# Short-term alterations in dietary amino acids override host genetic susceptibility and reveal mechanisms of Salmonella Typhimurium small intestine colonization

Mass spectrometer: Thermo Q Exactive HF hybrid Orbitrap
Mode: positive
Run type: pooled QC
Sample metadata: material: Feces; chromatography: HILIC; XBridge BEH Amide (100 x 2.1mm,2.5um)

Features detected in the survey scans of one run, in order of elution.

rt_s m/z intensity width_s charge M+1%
254 328.223 1.8e6 13 - -
255 230.102 4.8e5 7 - -
255 229.101 4.2e5 10 - -
255 265.155 2.6e6 6 1 16
255 533.272 9.4e5 8 1 34
256 295.165 2.1e6 7 - -
256 92.037 7.0e5 91 1 6
256 90.092 1.3e6 5 1 5
257 148.043 1.9e6 6 1 7
257 127.123 8.4e5 2 - -
257 548.296 5.5e5 8 - -
257 447.092 4.9e5 8 - -
257 630.382 4.2e5 11 - -
257 141.034 3.7e6 2 - -
258 500.167 1.7e6 5 1 20
258 127.123 1.1e6 1 - -
259 273.076 1.9e6 7 - -
259 431.286 4.9e5 6 1 23
259 127.123 1.7e6 2 - -
259 313.125 5.5e5 5 1 14
260 102.128 5.0e5 65 1 8
260 291.070 1.7e6 8 1 12
260 537.169 1.8e6 5 1 20
260 541.157 1.2e6 6 1 24
260 559.151 5.1e5 6 1 22
261 295.058 6.3e5 8 1 13
261 287.146 2.0e6 5 1 11
261 127.123 1.7e6 5 - -
261 84.081 9.0e5 8 - -
262 332.124 1.6e6 5 1 13
262 120.102 9.8e5 12 - -
263 219.182 4.4e5 5 - -
263 229.155 3.7e6 2 - -
264 134.118 6.0e5 7 1 7
264 336.192 5.2e5 8 1 18
265 361.256 6.3e5 6 - -
265 74.096 3.1e6 2 - -
266 152.057 2.8e6 2 - -
266 120.102 1.9e6 4 - -
266 138.055 1.0e6 1 - -
266 173.140 6.0e5 7 1 9
266 498.282 4.7e5 6 1 23
267 329.149 5.2e5 6 1 22
267 148.043 1.8e6 17 - -
268 150.078 5.0e5 6 - -
269 327.152 7.6e5 4 1 14
269 314.092 6.9e5 4 1 13
269 302.150 8.3e5 4 1 20
269 120.102 3.6e6 3 - -
269 192.088 1.0e6 9 - -
269 153.054 5.7e5 2 1 10
270 285.075 6.2e5 5 1 18
270 362.217 1.8e6 6 1 20
270 269.107 1.6e6 6 - -
270 528.299 9.2e5 8 - -
270 385.160 6.4e5 4 1 22
270 116.082 9.6e5 7 - -
270 120.102 3.8e6 5 - -
270 568.291 9.2e5 8 - -
271 153.054 7.1e5 4 - -
271 475.135 5.7e5 4 1 24
271 102.091 4.2e5 8 - -
271 135.030 5.9e5 7 - -
271 255.065 1.9e6 5 1 17
272 711.070 1.0e6 7 - -
272 375.187 1.7e6 6 1 17
272 130.050 7.2e5 5 - -
272 190.071 1.2e6 6 1 7
273 153.060 1.7e6 3 - -
273 532.294 1.4e6 9 - -
273 715.064 9.2e5 8 - -
273 700.888 5.0e5 7 1 18
274 709.073 4.7e5 7 - -
274 713.067 1.1e6 7 - -
274 249.127 6.5e5 8 - -
274 717.061 4.9e5 7 - -
275 217.097 4.4e5 6 - -
275 549.320 1.9e6 9 - -
275 533.298 4.1e5 9 - -
276 597.287 1.3e6 8 - -
276 700.386 6.3e5 7 - -
276 183.085 7.8e5 7 - -
277 346.161 1.3e6 4 1 16
277 349.151 5.1e5 5 - -
277 111.055 5.1e5 26 - -
278 407.239 7.1e5 11 1 17
278 176.056 6.0e5 3 1 6
278 670.380 5.1e5 6 - -
278 303.065 4.8e5 3 - -
278 326.207 8.0e5 22 - -
278 158.045 4.6e5 3 - -
279 212.103 6.8e5 7 - -
279 154.098 4.5e5 8 - -
280 263.139 2.1e6 6 - -
280 202.107 4.7e5 7 - -
281 146.092 2.4e6 1 - -
282 664.400 4.9e5 5 1 34
282 138.074 1.9e6 6 1 4
282 74.096 3.8e6 24 - -
282 642.418 2.6e6 6 1 30
